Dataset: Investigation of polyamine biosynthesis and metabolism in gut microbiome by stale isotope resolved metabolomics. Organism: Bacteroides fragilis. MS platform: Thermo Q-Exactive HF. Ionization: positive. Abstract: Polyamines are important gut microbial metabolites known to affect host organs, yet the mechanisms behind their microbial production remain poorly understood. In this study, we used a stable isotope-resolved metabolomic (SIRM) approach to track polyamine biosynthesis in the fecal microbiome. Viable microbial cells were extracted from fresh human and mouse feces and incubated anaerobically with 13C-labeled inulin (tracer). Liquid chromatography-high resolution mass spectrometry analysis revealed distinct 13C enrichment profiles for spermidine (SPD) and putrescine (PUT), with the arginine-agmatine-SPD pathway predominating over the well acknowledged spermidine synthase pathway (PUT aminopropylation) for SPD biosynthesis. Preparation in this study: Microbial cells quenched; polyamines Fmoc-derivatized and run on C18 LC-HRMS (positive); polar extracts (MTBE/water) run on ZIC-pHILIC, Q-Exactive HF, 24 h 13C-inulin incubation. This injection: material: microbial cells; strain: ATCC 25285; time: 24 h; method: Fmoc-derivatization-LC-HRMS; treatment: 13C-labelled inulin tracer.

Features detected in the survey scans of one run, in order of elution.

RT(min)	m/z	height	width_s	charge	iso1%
14.02	308.2947	5.7e6	10	1	23
14.02	130.1592	3.4e6	18	-	-
14.02	110.0203	1.8e6	15	-	-
14.02	101.0794	1.2e6	8	-	-
14.02	829.3958	9.3e5	12	1	65
14.06	112.0182	1.4e6	14	-	-
14.07	834.3510	2.2e6	13	1	50
14.07	411.3620	1.7e6	10	1	32
14.07	619.6136	1.3e6	20	-	-
14.07	850.3250	8.0e5	15	-	-
14.10	83.0609	7.0e6	7	-	-
14.11	98.5125	3.2e6	14	-	-
14.12	371.1017	8.8e5	9	1	28
14.16	533.2434	3.8e6	2	1	40
14.16	332.2952	2.5e6	13	1	22
14.16	372.3477	1.1e6	12	-	-
14.16	549.2651	1.0e6	2	-	-
14.16	444.2512	9.4e5	11	1	33
14.17	553.3897	9.2e5	24	-	-
14.18	649.6605	1.1e6	16	1	50
14.18	155.1292	8.9e5	7	-	-
14.19	83.0610	6.7e6	4	-	-
14.19	182.9852	8.4e5	25	-	-
14.19	192.1244	8.2e5	7	-	-
14.20	282.2215	2.6e6	11	1	24
14.21	85.0766	8.0e6	4	-	-
14.21	113.0712	1.1e6	7	-	-
14.25	254.2115	1.5e6	8	-	-
14.25	273.2578	1.3e6	12	-	-
14.25	338.2965	1.3e6	12	-	-
14.25	304.3087	8.0e5	6	-	-
14.27	81.0453	7.4e6	4	-	-
14.27	82.0531	7.3e6	4	-	-
14.27	99.0557	4.1e6	4	-	-
14.27	163.0978	3.3e6	4	-	-
14.27	140.0818	3.0e6	3	-	-
14.27	270.2789	2.5e6	9	-	-
14.27	237.6607	1.5e6	12	2	36
14.27	101.0794	1.5e6	29	-	-
14.27	339.3642	1.1e6	9	-	-
14.27	179.0926	9.6e5	3	-	-
14.28	85.0766	6.5e6	3	-	-
14.28	83.0609	5.3e6	3	-	-
14.29	336.5469	2.4e6	7	-	-
14.29	340.1498	2.3e6	7	-	-
14.29	438.3007	1.0e6	15	-	-
14.29	352.3201	9.0e5	3	-	-
14.29	338.7764	8.1e5	6	-	-
14.30	438.2665	1.0e6	29	-	-
14.30	339.3138	9.8e5	8	-	-
14.30	495.3289	8.1e5	10	-	-
14.32	337.9124	1.0e6	6	-	-
14.33	339.3256	2.4e6	8	-	-
14.33	140.0819	1.9e6	4	-	-
14.33	95.0609	1.1e6	6	-	-
14.33	771.6456	1.1e6	6	-	-
14.33	192.1465	1.1e6	11	-	-
14.33	362.3035	9.0e5	11	-	-
14.33	184.1697	8.2e5	14	-	-
14.34	99.0557	2.9e6	2	-	-
14.34	437.4099	8.2e5	23	-	-
14.35	81.0705	1.1e6	10	-	-
14.36	338.3033	2.4e6	16	-	-
14.36	118.0654	2.3e6	14	-	-
14.36	211.1693	1.5e6	7	-	-
14.36	131.0857	1.2e6	6	-	-
14.36	227.1640	9.9e5	4	-	-
14.36	109.1015	9.4e5	8	-	-
14.36	173.1325	7.8e6	11	1	14
14.36	198.1853	7.8e6	11	1	14
14.36	191.1431	7.0e6	11	-	-
14.36	163.1481	3.4e6	11	1	14
14.36	723.6606	2.8e6	12	-	-
14.36	711.3211	2.1e6	6	1	47
14.36	193.1587	1.8e6	9	-	-
14.36	170.1540	1.7e6	8	-	-
14.36	266.1728	1.6e6	9	-	-
14.36	95.0860	1.6e6	16	-	-
14.36	175.1481	1.6e6	9	-	-
14.36	181.1588	1.4e6	13	-	-
14.36	214.1802	9.7e5	11	-	-
14.36	338.2896	9.4e5	12	-	-
14.36	192.1509	8.1e5	11	-	-
14.37	424.2821	5.6e6	13	1	27
14.37	250.1779	2.4e6	12	1	19
14.37	91.0547	1.5e6	15	-	-
14.38	368.3164	1.2e6	11	-	-
14.39	338.6960	2.8e6	3	-	-
14.39	338.3862	1.6e6	8	-	-
14.39	724.6635	1.4e6	10	-	-
14.39	337.9818	1.4e6	9	-	-
14.39	108.5178	1.2e6	3	-	-
14.39	221.1751	1.1e6	12	-	-
14.39	107.0859	1.0e6	11	-	-
14.42	361.3277	2.0e6	5	-	-
14.42	675.7431	1.4e6	22	-	-
14.43	304.8704	1.7e6	9	-	-
14.43	339.3762	8.1e5	11	-	-
14.44	212.2010	1.6e6	14	-	-
14.44	254.2477	1.4e6	21	-	-
14.44	217.1475	1.4e6	9	-	-
14.44	149.1326	1.1e6	4	-	-
14.44	296.2950	1.0e6	12	-	-
14.45	75.0738	5.8e6	19	-	-
14.45	84.5840	4.6e6	27	-	-
14.45	75.0751	4.1e6	19	-	-
14.45	75.1852	2.5e6	19	-	-
14.46	84.5856	3.0e6	28	-	-
14.46	303.3041	2.7e6	21	1	29
14.46	75.1866	1.9e6	19	-	-
14.46	337.9112	1.8e6	5	-	-
14.46	268.2636	1.4e6	18	-	-
14.47	338.3604	7.1e6	10	1	26
14.47	337.9925	1.6e6	7	-	-
14.47	240.2323	1.5e6	16	-	-
14.48	360.3234	8.4e6	6	-	-
14.49	83.0610	6.2e6	4	-	-
14.49	338.7678	8.7e5	13	-	-
14.50	85.0766	7.3e6	5	-	-
14.50	81.0453	5.1e6	4	-	-
14.50	82.0531	2.5e6	5	-	-
14.50	328.3206	1.5e6	11	-	-
14.50	352.3203	1.3e6	12	-	-
14.50	184.9857	8.4e5	9	-	-
14.50	120.0258	8.3e5	8	-	-
14.51	99.0557	3.2e6	4	-	-
14.51	163.0978	2.8e6	6	-	-
14.51	338.3795	2.6e6	8	-	-
14.51	85.0402	2.2e6	4	-	-
14.51	338.7756	1.3e6	12	-	-
14.51	95.0608	1.0e6	8	-	-
14.53	140.0818	2.5e6	6	-	-
14.53	113.0712	2.0e6	7	-	-
14.53	179.0928	1.1e6	5	-	-
14.54	337.9065	8.8e5	9	-	-
14.55	87.0922	4.0e6	5	-	-
14.55	128.1184	2.5e6	6	-	-
14.55	99.0921	1.5e6	4	-	-
14.55	140.1182	9.7e5	7	-	-
14.57	111.0920	3.5e6	11	-	-
14.58	338.3794	1.6e6	11	-	-
14.58	256.2269	1.0e6	9	-	-
14.59	558.5094	1.4e6	11	1	42
14.59	339.3256	1.4e6	7	-	-
14.59	503.2960	9.6e5	12	-	-
14.59	563.4647	9.2e5	17	1	29
14.60	258.2428	4.6e6	18	1	19
14.62	480.3109	6.9e6	17	1	31
14.62	87.0922	2.8e6	3	-	-
14.62	502.2925	2.2e6	11	-	-
14.62	518.2666	1.2e6	7	1	42
14.63	671.6449	8.3e5	16	1	49
14.67	111.0205	4.6e6	37	-	-
14.68	112.0183	2.1e6	14	-	-
14.68	107.0859	8.4e5	10	-	-
14.69	640.6235	8.3e5	12	-	-
14.71	87.0922	2.8e6	4	-	-
14.71	163.0979	2.1e6	2	-	-
14.72	163.1481	4.1e6	12	1	13
14.72	211.1693	3.1e6	11	1	17
14.72	81.0453	3.0e6	4	-	-
14.72	723.6607	2.8e6	11	1	57
14.72	481.2846	1.3e6	25	-	-
14.72	362.3033	1.2e6	12	1	28
14.72	310.2735	8.0e5	9	-	-
14.73	424.2822	6.0e6	11	1	21
14.73	266.1728	2.0e6	11	-	-
14.73	91.0548	1.3e6	15	-	-
14.73	368.3162	9.4e5	9	-	-
14.73	340.3219	8.8e5	7	-	-
14.74	198.1853	8.3e6	10	1	14
14.74	191.1431	6.1e6	11	1	13
14.74	173.1326	5.9e6	11	1	13
14.74	181.1587	4.1e6	10	1	9
14.74	250.1778	3.9e6	11	-	-
14.74	175.1482	3.5e6	11	1	12
14.74	95.0860	2.1e6	12	-	-
14.74	221.1752	1.9e6	11	-	-
14.74	114.0916	1.8e6	126	-	-
14.74	245.1747	1.6e6	10	1	16
14.74	227.1641	1.2e6	11	-	-
14.74	81.0705	9.7e5	15	-	-
14.74	149.1326	8.8e5	11	-	-
14.75	193.1588	4.1e6	11	1	16
14.75	109.1015	1.5e6	11	-	-
14.75	131.0857	8.9e5	10	-	-
14.76	771.6452	1.3e6	11	-	-
14.77	110.0716	4.6e6	13	-	-
14.77	370.3311	8.9e5	15	1	36
14.78	429.3685	1.1e6	11	-	-
14.79	138.1026	1.4e6	5	-	-
14.79	177.1135	8.6e5	14	-	-
14.80	122.0715	2.9e6	9	-	-
14.80	190.1088	1.2e6	14	-	-
14.80	796.6363	1.1e6	13	-	-
14.81	455.3343	3.3e6	11	1	36
14.81	415.3417	2.8e6	12	1	34
14.81	397.2155	2.3e6	17	-	-
14.81	773.6187	1.4e6	10	-	-
14.81	376.3182	1.1e6	6	-	-
